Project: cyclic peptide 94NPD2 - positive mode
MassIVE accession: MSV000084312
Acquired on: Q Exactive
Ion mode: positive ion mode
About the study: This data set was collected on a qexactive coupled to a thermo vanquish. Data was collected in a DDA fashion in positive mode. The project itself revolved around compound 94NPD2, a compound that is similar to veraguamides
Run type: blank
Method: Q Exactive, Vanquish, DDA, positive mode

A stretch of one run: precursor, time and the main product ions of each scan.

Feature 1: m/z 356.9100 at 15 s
90.9767 999
91.9801 11
220.9349 633
221.9378 10
288.9212 235
320.8596 48
338.8697 12

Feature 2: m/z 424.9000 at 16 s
90.9768 999
158.9643 11
220.9349 689
221.9377 34
242.9148 24
288.9216 393
289.9248 14
320.8598 23
360.8523 329
361.8528 88
362.8501 39
378.8625 28

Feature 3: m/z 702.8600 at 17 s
88.9783 12
90.9767 476
158.9643 523
226.9518 999
227.9557 35
294.9388 42
362.9267 145
363.9296 11
430.9141 19
499.8944 11

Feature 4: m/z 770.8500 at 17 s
90.9767 365
100.0532 25
113.9907 24
156.8351 25
158.9641 417
226.9519 999
362.9263 117
430.9134 55
624.5286 29

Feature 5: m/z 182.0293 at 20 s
56.9428 14
72.9375 67
80.9452 19
90.9478 43
108.9582 11
113.9638 549
116.9662 121
123.0440 10
130.9820 143
131.9538 18
131.9742 244
141.9587 120
144.9976 117
148.9774 12
154.9803 11
156.9977 66
158.0170 32
159.0133 999
159.9694 156
160.0138 116
161.0094 41
175.0082 18

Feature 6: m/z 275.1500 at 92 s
84.9599 28
216.0933 28
234.9522 209
235.1688 42
248.9401 55
250.9373 33
252.9153 43
253.9143 28
275.1460 999

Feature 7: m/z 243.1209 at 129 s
57.0704 48
83.8927 38
95.0852 46
109.1011 37
115.8628 45
122.0184 44
123.0802 42
162.0079 65
196.9400 68
219.9557 60
220.9069 351
226.1812 76
238.9166 66
243.1205 999

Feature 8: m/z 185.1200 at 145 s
55.9350 70
84.9599 999
88.0216 43
90.9479 44
102.9704 257
105.9348 42
114.9565 43
117.9798 67
120.9809 108
123.9455 76
125.9864 48
126.0914 80
128.9509 45
134.0127 55
135.0078 38
143.9970 213
146.9613 62
162.0076 240
163.0021 76
163.1152 58
163.9407 96
181.9511 59

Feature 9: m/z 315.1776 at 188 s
204.9333 30
232.9287 263
250.9382 196
315.1779 999

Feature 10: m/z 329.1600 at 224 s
83.0609 31
90.9766 45
98.9843 33
124.0869 320
136.0616 39
148.0868 36
165.1138 297
166.0972 69
171.0143 47
188.1544 30
207.1242 482
283.1515 70
329.1574 999

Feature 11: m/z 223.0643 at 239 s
72.9373 58
101.9498 161
113.9638 655
114.9489 58
119.0492 81
124.0866 57
125.0711 193
131.9744 275
132.9592 58
137.9719 80
141.9586 784
155.9746 708
156.9823 231
159.9692 999
160.9869 219
174.9927 133
176.9808 448
177.9566 394
199.9966 457
200.9730 608
201.9739 66
223.0639 224

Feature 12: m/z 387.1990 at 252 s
341.1915 178
342.1990 35
342.7699 27
387.1991 999
